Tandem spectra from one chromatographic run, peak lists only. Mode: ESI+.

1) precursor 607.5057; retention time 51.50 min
279.2237|1000
551.3232|660
589.5338|165
590.5392|79
495.3499|61
309.2631|53
267.2946|45
265.1788|44
277.3275|31
261.2050|31
571.5370|30
549.5659|30
291.2238|28
161.1891|27
149.0391|24
225.1711|24
135.0143|24
169.0497|23
221.1709|23
239.1486|22
219.2136|21
142.9958|21
159.0654|21
211.0167|21
199.1499|20
249.1418|19
167.0944|19
173.0654|18
311.3372|17
562.5798|17
463.4851|17
187.0867|17
515.4847|17
533.5267|17
251.2064|17
201.1630|16

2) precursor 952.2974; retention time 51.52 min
429.1089|1000
355.1378|735
341.0956|281
889.1881|273
371.1002|248
445.1289|206
267.1277|198
281.0242|135
503.1367|133
415.2796|77
446.4240|63
249.0330|62
251.1122|53
651.2857|46
873.3956|45
269.0120|39
906.4346|33
298.8984|30
920.9052|28
577.1445|23
889.9390|23
356.2232|22
592.4805|21
803.1685|20
921.6957|20
369.1586|19
342.9210|19
667.5580|18
430.0984|18
702.6609|17
741.6714|16
401.3134|15
295.0947|14
444.3409|12
325.1926|11
221.0038|11

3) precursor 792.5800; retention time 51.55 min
184.0374|1000
651.6085|431
184.9860|218
551.4023|97
612.6912|96
185.9966|52
552.3922|47
550.3722|45
264.2847|39
630.6666|29
774.7167|22
749.4510|21
773.7644|19
481.4468|19
482.4766|14
650.8052|13
614.8129|10

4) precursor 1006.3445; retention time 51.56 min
622.3635|1000
988.8468|971
727.1809|946
904.6699|901
972.8656|855
667.6637|798
782.5497|783
947.6262|772
725.8439|756
929.4137|686
657.7985|638
833.7218|621
781.7734|612
962.8691|580
971.7222|547
334.1338|541
343.2581|516
744.7888|506
949.6122|497
719.8750|494
948.8683|484
950.6005|438
489.4275|427
989.9834|415
763.4209|409
975.7859|372
843.7437|354
897.9116|352
433.1496|318
428.3236|301
399.9356|280
925.7557|266
932.5952|236
670.4158|220
770.5642|210

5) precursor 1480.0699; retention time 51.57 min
759.6000|1000
721.5620|868
760.6299|555
720.5770|537
758.5844|441
722.6180|439
773.7723|137
1421.2189|129
1172.8766|123
774.6663|109
735.5510|83
748.6361|78
790.8534|76
942.6184|73
732.7247|70
904.7590|70
734.7036|60
772.6175|52
905.6333|48
941.6782|46
844.6382|38
1480.0740|38
747.5540|33
807.8740|33
903.6753|28
723.6205|28
746.6736|26
736.7129|25
915.8395|22
789.1168|21
706.3321|19
1420.6023|17
550.4727|17
762.5587|15
786.5969|15
973.8494|14

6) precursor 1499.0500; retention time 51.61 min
729.8043|1000
707.5930|972
792.4153|831
809.6807|775
623.5931|518
733.6581|488
690.6397|441
1440.1494|434
826.0763|384
900.5306|325
1227.0286|310
992.7903|281
512.6855|256
723.6381|247
779.8594|241
460.2752|237
1368.9749|237
757.6157|223
806.6759|202
894.4224|198
985.6880|187
761.5074|177
771.6653|170
877.7126|137
1034.7643|134
749.7007|131
482.3316|130
720.6560|104
669.6394|96
709.5221|47

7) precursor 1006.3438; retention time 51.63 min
988.7799|1000
876.7520|433
925.0560|365
708.5839|294
945.8785|261
962.8114|246
780.8427|244
925.8469|241
873.8105|235
907.9054|221
422.1931|203
484.7141|202
942.8971|202
735.6774|191
918.7466|181
885.0289|178
768.4807|176
687.3530|175
773.9735|175
823.7827|166
419.2756|166
976.8519|160
591.5898|158
689.8140|155
310.1366|147
571.2358|146
987.5731|140
297.2304|137
615.7167|136
705.4825|134
703.9706|133
634.8095|133
932.2341|131
341.3777|131
868.6458|126
831.5822|123

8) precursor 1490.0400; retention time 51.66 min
758.5620|1000
732.5676|882
772.6013|133
784.5348|121
746.7163|110
941.7026|67
706.6260|62
1431.0510|51
915.7001|47
733.3605|30
759.4802|29
731.7046|20
798.6995|18
817.7405|14
843.6769|12
601.5685|11

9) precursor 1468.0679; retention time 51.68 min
733.7404|1000
748.7175|829
735.7886|529
720.6752|489
736.8362|335
792.7704|314
732.7374|295
695.8459|288
747.6819|270
1322.8160|250
790.8972|232
721.7238|217
834.7373|210
1172.2166|202
1345.3510|201
761.6493|191
656.5265|164
722.7327|164
1409.3362|142
760.2688|141
709.8666|123
931.7290|118
734.6345|106
750.7357|105
917.7814|102
707.7780|97
1423.8375|94
739.5320|90
708.5878|82
746.8335|75
762.6025|68
732.1304|66
1083.7543|64
678.5266|59
844.6295|50

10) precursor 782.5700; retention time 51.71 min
183.9889|1000
722.5339|281
723.5520|148
598.5621|35
721.5704|29
599.5302|26
496.3604|17
641.6327|16
526.4135|16
597.5681|12
544.4243|12

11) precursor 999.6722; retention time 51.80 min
936.6688|1000
718.5496|149
967.6926|123
468.3276|75
935.5267|61
981.8005|60
904.6316|52
686.5475|38
685.7292|22
966.4946|16
939.7612|14
602.2988|13
625.5424|12
814.8345|12
937.3085|12
500.4968|11
461.9450|11
639.3561|11
765.6711|10

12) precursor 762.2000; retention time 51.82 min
184.0724|1000
185.0761|264
186.0768|177
124.9994|44
621.4832|39
187.0804|32
164.0076|25
120.9655|22
104.1065|10

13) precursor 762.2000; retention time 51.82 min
184.0022|1000
185.0224|368
621.5350|255
186.0007|241
719.5068|233
373.1042|223
371.1680|204
357.0460|178
355.0533|158
372.0691|125
577.6562|121
356.1007|119
744.6694|112
431.1926|59
390.3299|56
607.5150|53
376.3193|48
429.1868|37
378.3749|35
268.9850|31
447.1775|30
639.5786|29
186.9333|29
702.5839|27
402.4215|27
266.9286|26
743.6809|23
430.1162|22
387.4131|18
445.2771|15
505.3492|14
446.2221|14
498.4214|13
717.8088|13
522.4912|13
637.7213|12

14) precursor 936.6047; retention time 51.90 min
918.6858|1000
676.6692|625
878.7688|580
468.4902|549
876.4731|516
603.6680|474
873.7570|442
718.4545|409
631.7012|393
517.6144|390
904.8392|350
809.8615|338
460.4856|331
877.5507|327
855.7189|297
444.5038|289
764.6409|269
721.7795|259
467.7153|257
700.7147|250
627.6229|239
492.5995|231
837.7189|224
649.6007|219
595.5242|208
813.6577|208
310.0482|205
592.4224|200
428.9858|196
733.5510|192
893.7675|187
623.4662|184
680.2992|181
286.1759|176
773.4991|174
622.7786|172

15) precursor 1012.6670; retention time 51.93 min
994.7448|1000
808.5522|333
430.4693|332
955.6422|326
896.8381|318
618.4554|317
830.9462|282
930.8215|260
728.5592|255
995.8707|248
985.9110|236
829.6567|235
952.4545|231
818.7515|229
608.9977|217
884.3027|215
925.5134|209
968.9049|204
537.5004|191
856.7969|191
759.8231|188
631.6309|187
643.5598|184
836.5627|182
679.7340|180
724.5760|173
889.7256|172
673.5951|170
840.6466|169
864.9552|166
817.7198|164
871.4563|164
979.6996|163
551.3945|159
361.3272|156
477.4584|155

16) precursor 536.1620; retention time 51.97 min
299.0609|1000
281.0503|752
149.0444|553
415.0355|472
344.9754|239
359.0276|164
167.0549|128
221.0837|128
223.0628|106
341.0169|103
239.0942|68
326.9646|63
225.0422|45
147.0652|32
355.0688|28
503.1053|27
283.0299|17
297.0826|16
399.0044|13

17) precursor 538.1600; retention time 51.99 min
149.0444|1000
301.0581|929
299.0610|785
283.0476|667
281.0504|611
346.9731|437
300.0615|364
417.0338|279
151.0411|269
282.0508|266
167.0548|234
344.9749|175
361.0251|173
221.0837|142
345.9756|125
150.0433|123
343.0148|115
225.0432|111
328.9620|101
223.0670|90
239.0941|65
359.0277|61
169.0516|61
227.0384|58
147.0650|56
360.0283|53
222.0835|47
241.0912|42
416.0366|41
357.0669|38
326.9608|38
415.0350|34
341.0166|34
327.9651|29
342.0177|28
226.0420|27

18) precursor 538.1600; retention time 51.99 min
521.2033|1000
505.1682|400
283.0435|124
281.0922|104
520.3508|78
282.0714|53
504.3147|29
505.8058|20
283.7153|10

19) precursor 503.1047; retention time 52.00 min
149.0443|1000
299.0606|725
281.0501|505
344.9750|443
415.0350|362
167.0547|208
221.0836|187
359.0271|184
341.0169|127
239.0941|100
326.9639|97
264.2684|86
147.0650|58
362.2780|51
399.0027|22
225.0398|15
312.7613|11
472.0025|11
320.8980|11
450.8401|10
151.8268|10

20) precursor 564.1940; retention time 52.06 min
546.5190|1000
346.2027|689
547.3516|426
545.4717|376
519.1958|331
423.2816|152
251.2752|137
239.2286|107
528.5627|103
534.5415|95
506.5895|86
281.2337|81
265.2507|78
325.3227|60
237.1949|58
501.4895|55
284.2919|48
307.2456|45
517.4998|45
471.5583|43
490.5426|43
364.3501|41
504.4217|39
308.3749|39
377.2714|37
220.1524|36
465.3976|35
488.3530|33
420.4267|32
300.2537|32
505.4322|31
527.8179|31
274.1971|29
466.3276|29
483.3925|29
298.1956|29

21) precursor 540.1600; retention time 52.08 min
301.0577|1000
283.0471|690
149.0442|667
419.0309|520
151.0410|462
303.0551|434
302.0586|362
299.0604|280
285.0447|275
300.0610|275
284.0477|259
346.9727|223
348.9702|213
281.0501|209
417.0335|189
282.0508|175
167.0548|162
418.0330|156
347.9733|138
150.0428|134
363.0226|133
361.0251|130
225.0585|109
223.0786|102
169.0517|91
362.0252|86
345.0120|77
221.0834|75
343.0145|73
168.0542|66
241.0918|57
328.9587|54
227.0406|47
345.9738|45
330.9611|44
344.0144|39

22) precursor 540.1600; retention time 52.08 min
523.1255|1000
507.1331|373
283.0166|121
522.2079|60
285.0391|56
284.0125|48
523.7977|39
506.2297|35
282.0329|32
281.0240|23

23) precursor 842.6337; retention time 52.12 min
657.6430|1000
784.6294|775
701.5880|233
783.5682|157
656.7506|154
655.6996|99
824.6802|55
782.5248|45
658.5894|29
659.5784|29
825.6731|28
544.3486|28
810.5872|23
305.9946|22
785.6554|21
183.9595|19
823.8049|12
572.4352|12
798.5936|11
702.3754|10
723.4651|10

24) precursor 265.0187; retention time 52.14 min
247.1831|1000
229.0897|194
149.0202|137
189.1396|121
223.1345|120
205.2612|108
109.1268|94
237.3005|81
220.0868|66
81.0981|65
151.1644|64
153.1267|61
195.2101|60
165.2079|56
206.1230|51
246.1806|50
121.1417|44
203.1713|42
190.0917|41
179.2052|41
167.1455|38
207.1324|36
100.1057|36
191.1889|33
209.0544|32
159.1848|31
141.1686|29
161.1126|26
178.1670|26
249.8770|25
204.2346|24
105.0242|18
163.9156|18
186.9980|17
169.1467|15
181.1581|15

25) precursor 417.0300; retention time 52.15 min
346.9730|1000
417.0334|676
328.9620|169
344.9749|166
345.9747|126
401.0021|53
91.9909|40
278.8215|38
247.0071|38
384.0461|38
205.0520|37
221.8087|37
373.2931|36
303.0154|32

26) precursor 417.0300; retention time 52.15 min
328.9827|1000
400.8920|292
399.3992|219
371.2335|195
328.0546|178
326.9448|136
398.7882|135
381.3574|99
295.3445|74
372.3488|63
401.9998|56
361.2534|55
370.2632|55
161.0825|52
335.1728|50
273.2980|41
312.3322|40
354.2917|40
323.3957|38
374.3223|38
217.1300|37
297.3109|36
347.1205|36
382.3499|33
262.3173|31
359.3391|31
329.9460|30
179.1177|26
207.1980|26
194.1753|26
343.0532|25
162.0957|25
294.1564|21
379.2632|21
141.1543|20
313.2915|20

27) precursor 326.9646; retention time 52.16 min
326.9638|1000
98.9840|85
311.9394|19
174.9915|16
296.9169|7

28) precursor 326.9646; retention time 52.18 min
250.9804|1000
174.9289|112
309.2705|103
308.1899|78
284.2290|44
251.8418|42
267.1958|41
285.1742|36
310.2218|28
281.2181|27
197.1776|25
291.1888|25
163.1282|24
253.3035|23
282.2511|22
280.2932|21
215.0942|20
140.1123|15
237.1124|15
266.3015|15
177.1984|14
181.2196|14
273.1138|13
286.1804|12
125.0521|12
239.2274|11
195.1712|11
228.1275|11
133.1223|11
189.0081|11

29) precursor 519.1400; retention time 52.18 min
299.0607|1000
281.0502|675
149.0443|569
415.0354|373
344.9750|293
359.0271|154
221.0837|145
167.0542|130
341.0164|100
223.0636|99
326.9644|82
239.0937|60
147.0666|49
280.2620|48
109.1008|44
500.4770|42
100.1119|38
510.3224|31
414.2102|29
343.0202|27
225.0829|24

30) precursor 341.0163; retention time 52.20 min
323.2698|1000
324.9694|775
281.1745|521
326.0805|385
299.0965|297
267.2725|204
322.2972|194
295.2494|190
305.2791|185
253.1763|183
179.1141|136
296.3651|124
285.2568|111
324.2914|107
282.1566|96
249.2701|94
95.1165|91
223.0710|87
263.2846|87
235.1303|79
278.2332|75
166.1940|75
199.0591|74
284.1557|74
197.1498|71
309.1717|69
137.0177|69
227.2125|67
265.2983|63
283.1249|63
311.3143|63
241.1741|61
113.0419|58
141.1730|57
209.1871|57
306.3536|53

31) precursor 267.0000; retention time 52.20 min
211.1470|1000

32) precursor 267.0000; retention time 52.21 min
249.1011|1000
211.1237|276
197.2242|265
169.0776|240
221.2797|225
239.0620|171
231.2244|146
209.0590|139
225.0865|129
207.1824|128
183.2366|123
171.2228|87
123.1308|86
185.1651|78
250.2143|67
175.1523|66
248.2950|60
155.0133|54
127.1603|52
99.1362|50
135.0973|49
163.1356|44
223.2227|39
173.1118|39
130.1313|38
149.1033|37
220.2819|36
145.0565|34
169.8962|34
112.9570|33
195.1292|33
139.1424|31
184.0886|31
168.0445|30
191.1524|29
179.2181|29

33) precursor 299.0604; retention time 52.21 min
218.0698|1000
162.1929|936
231.0006|927
225.1144|891
286.2049|868
199.9060|867
201.1384|785
158.0444|760

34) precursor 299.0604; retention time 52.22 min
281.2853|1000
239.1856|290
263.2061|261
199.1410|225
253.2328|198
240.2049|185
282.2370|158
254.2091|152
280.2232|144
283.1848|123
255.1342|121
241.1555|93
155.1126|90
225.1139|86
257.1786|84
111.0612|73
201.1994|68
165.1800|62
113.0424|56
267.2304|50
208.0792|49
209.1404|49
177.1674|48
211.1485|48
207.1251|44
83.1012|42
99.1036|39
135.0576|37
243.1524|37
238.1283|37
149.1520|35
279.3048|33
95.0618|32
178.0943|32
137.1321|32
237.0749|29

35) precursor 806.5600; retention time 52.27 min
747.5309|1000
623.5563|186
183.9601|114
748.4879|62
746.6320|52

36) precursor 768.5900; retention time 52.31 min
184.0268|1000
709.5128|784
627.5931|500
185.0056|227
585.5389|145
527.3474|73
185.9851|65
528.3568|56
526.3473|27
481.3746|20
482.3736|17
480.4694|15
628.5350|13
710.3931|13
626.6603|13

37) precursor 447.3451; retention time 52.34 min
289.0586|1000
141.0626|648
307.1304|326
99.0796|127
148.9221|60
431.0753|24
83.0989|17
429.4599|13
289.9759|12

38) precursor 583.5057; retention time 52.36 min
279.2162|1000
565.4626|394
269.1861|215
491.4711|165
285.1503|161
203.1426|119
509.4619|92
277.2277|67
425.3720|55
267.1605|50
305.2448|50
171.1023|49
261.2639|47
520.5490|45
271.2689|45
297.2550|42
547.5663|41
134.9681|35
201.1424|35
419.3829|34
185.0477|32
287.2177|32
159.1196|32
145.0614|32
197.1095|31
157.0997|31
351.2892|31
259.1984|31
281.2170|30
175.1486|29
393.3126|29
381.3924|29
280.1030|28
130.9913|28
383.3156|27
327.2661|27

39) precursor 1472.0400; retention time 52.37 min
184.0723|1000
1297.5643|243
1460.1615|154
1296.6747|90
1184.4825|89
103.8874|76
557.1735|74
370.9813|73
1166.5116|71
194.9919|67
885.7101|63
561.6878|63
682.9079|63
842.6724|63
602.7223|63
588.5527|62
551.9619|62
528.6447|60
353.9189|60
303.8301|59
124.9989|58
1235.7072|58
129.8636|56
138.8841|56
943.3141|56
335.7943|56

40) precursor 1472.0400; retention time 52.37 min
766.6078|1000
706.6754|612
780.7054|184
1410.9463|94
720.6082|87
1413.1866|81
769.9047|74
889.8286|60
716.8851|51
887.5974|43
923.7124|42
873.5896|42
904.8434|42
748.5011|41
707.5497|38
1186.8127|38
770.5479|38
583.5958|37
768.7691|32
747.6948|28
687.6924|27
950.2407|25
837.9292|19
1108.8739|18
1231.4868|17
765.7259|15
740.7186|12

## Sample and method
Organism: Mus musculus
Mass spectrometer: LTQ Orbitrap Velos
Run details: method: lipidomics LC-MS/MS positive mode, LTQ Orbitrap Velos; time: 1 days; material: lung
Title: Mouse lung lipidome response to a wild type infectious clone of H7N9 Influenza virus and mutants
